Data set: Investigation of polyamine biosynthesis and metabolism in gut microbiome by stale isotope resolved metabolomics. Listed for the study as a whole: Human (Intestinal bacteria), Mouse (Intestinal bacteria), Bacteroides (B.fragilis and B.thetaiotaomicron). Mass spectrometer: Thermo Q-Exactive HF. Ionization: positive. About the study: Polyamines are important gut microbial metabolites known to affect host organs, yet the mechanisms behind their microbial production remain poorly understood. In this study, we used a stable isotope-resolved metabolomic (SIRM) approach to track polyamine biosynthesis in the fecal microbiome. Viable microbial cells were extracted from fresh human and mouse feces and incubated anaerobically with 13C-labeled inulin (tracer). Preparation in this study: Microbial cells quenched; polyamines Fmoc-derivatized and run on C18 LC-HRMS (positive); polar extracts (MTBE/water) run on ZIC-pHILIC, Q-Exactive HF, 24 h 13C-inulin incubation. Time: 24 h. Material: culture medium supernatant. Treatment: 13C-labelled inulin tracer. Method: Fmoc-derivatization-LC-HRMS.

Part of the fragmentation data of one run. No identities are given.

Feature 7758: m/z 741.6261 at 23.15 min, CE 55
368.2667 88
306.2117 100
238.2429 78
232.8494 78
84.0269 75

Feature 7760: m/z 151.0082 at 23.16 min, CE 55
130.6095 79
128.3239 81
124.2381 78
91.7387 96
81.7685 80
57.7646 100
57.2141 76
55.7346 72

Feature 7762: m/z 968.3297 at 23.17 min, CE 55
716.8113 89
326.7223 97
270.3446 100
189.3067 88
102.4720 94
91.0835 86
84.5568 77

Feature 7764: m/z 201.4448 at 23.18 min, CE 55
80.4472 100
71.4221 88

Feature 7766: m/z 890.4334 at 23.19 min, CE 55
769.9677 88
705.0511 72
428.9003 83
148.1693 100

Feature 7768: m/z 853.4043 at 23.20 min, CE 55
229.9584 100
227.2851 89
221.8627 90
74.9855 83

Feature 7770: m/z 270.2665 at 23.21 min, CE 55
248.1938 95
201.0060 100
144.6729 100
136.7311 88
91.5486 77
69.5581 92
53.4478 70

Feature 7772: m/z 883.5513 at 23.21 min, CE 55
701.7584 97
442.0087 100
374.1492 100
320.7753 89
120.1061 81
111.0587 93

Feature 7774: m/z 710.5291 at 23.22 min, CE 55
478.9568 100
374.1224 93
347.3625 86
317.3810 93
136.8817 91
108.9204 83
52.9793 79

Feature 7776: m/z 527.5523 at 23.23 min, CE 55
438.1924 96
186.1277 91
116.0322 97
87.9103 100
50.9664 90

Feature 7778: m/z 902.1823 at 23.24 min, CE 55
703.5499 87
442.0410 100
419.9801 89
379.0558 92
194.0909 93
133.1597 88

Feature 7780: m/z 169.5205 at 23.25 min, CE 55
147.1704 100
87.8499 71
67.7893 80
60.7389 66

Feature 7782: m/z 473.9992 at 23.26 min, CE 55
466.5177 100
453.5496 94
328.8148 94
175.2135 96
168.0850 87
139.0105 90
74.0306 97
69.9514 85

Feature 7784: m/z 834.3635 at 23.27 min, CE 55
736.9543 81
590.1498 93
553.7900 100
445.7176 86
177.2034 71
98.1321 66
60.0251 62

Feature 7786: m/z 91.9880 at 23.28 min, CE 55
76.2254 100
70.5816 85
62.0653 79
57.8567 84
55.6368 98
54.5903 80

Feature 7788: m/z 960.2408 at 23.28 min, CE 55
406.8180 86
395.3984 100
344.4443 77
211.9100 83
129.4619 80
120.8284 84
93.4269 83
70.8632 82

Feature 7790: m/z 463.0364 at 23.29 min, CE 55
461.0157 83
400.2169 100
331.8480 88
155.9851 74
155.1413 86
139.0991 78
136.0722 80

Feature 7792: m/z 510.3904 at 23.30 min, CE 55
149.5578 90
114.8138 79
100.6538 84
73.8093 81
63.1569 75
57.6485 100
57.3183 70
57.1958 68
53.5428 74

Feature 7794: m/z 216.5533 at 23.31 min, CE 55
188.9205 100
169.0106 84
96.0889 76
82.0274 74
79.9687 81
71.0985 81

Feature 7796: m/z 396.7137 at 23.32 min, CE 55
350.1913 100
194.9259 98
144.1026 99
68.9122 79

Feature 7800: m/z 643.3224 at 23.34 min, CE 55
292.9048 84
237.7544 75
220.9203 100
57.9491 65

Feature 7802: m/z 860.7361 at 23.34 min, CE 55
251.7897 100
250.2810 100
154.9542 95
123.9926 96
99.8522 89

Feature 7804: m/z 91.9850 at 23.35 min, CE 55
87.9109 100
59.8977 80

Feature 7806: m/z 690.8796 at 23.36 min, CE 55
81.6212 100
79.9322 98
69.8628 93
59.7572 93
58.0710 84
55.1566 85
53.4630 76
53.1430 76

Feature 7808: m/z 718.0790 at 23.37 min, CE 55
567.9745 96
396.2097 100
215.9705 74
198.1551 85
166.0967 79
122.8766 81
90.0882 80

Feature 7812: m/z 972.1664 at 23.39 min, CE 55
615.1255 88
468.2139 84
354.1524 90
289.2628 94
87.0139 100

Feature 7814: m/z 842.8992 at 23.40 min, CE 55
462.0802 90
442.2941 86
324.6518 85
247.8473 100

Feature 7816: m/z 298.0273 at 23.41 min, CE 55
265.4819 94
257.0134 100
183.6410 96
182.4777 87
172.3714 90
96.4989 92
68.6792 94
55.4857 77

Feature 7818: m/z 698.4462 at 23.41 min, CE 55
620.2198 89
474.8578 88
286.2363 93
259.9772 86
163.9704 100
53.9435 73

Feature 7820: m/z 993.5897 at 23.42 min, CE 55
849.3250 100
341.9308 73
295.6771 75
199.2540 80
124.8444 69
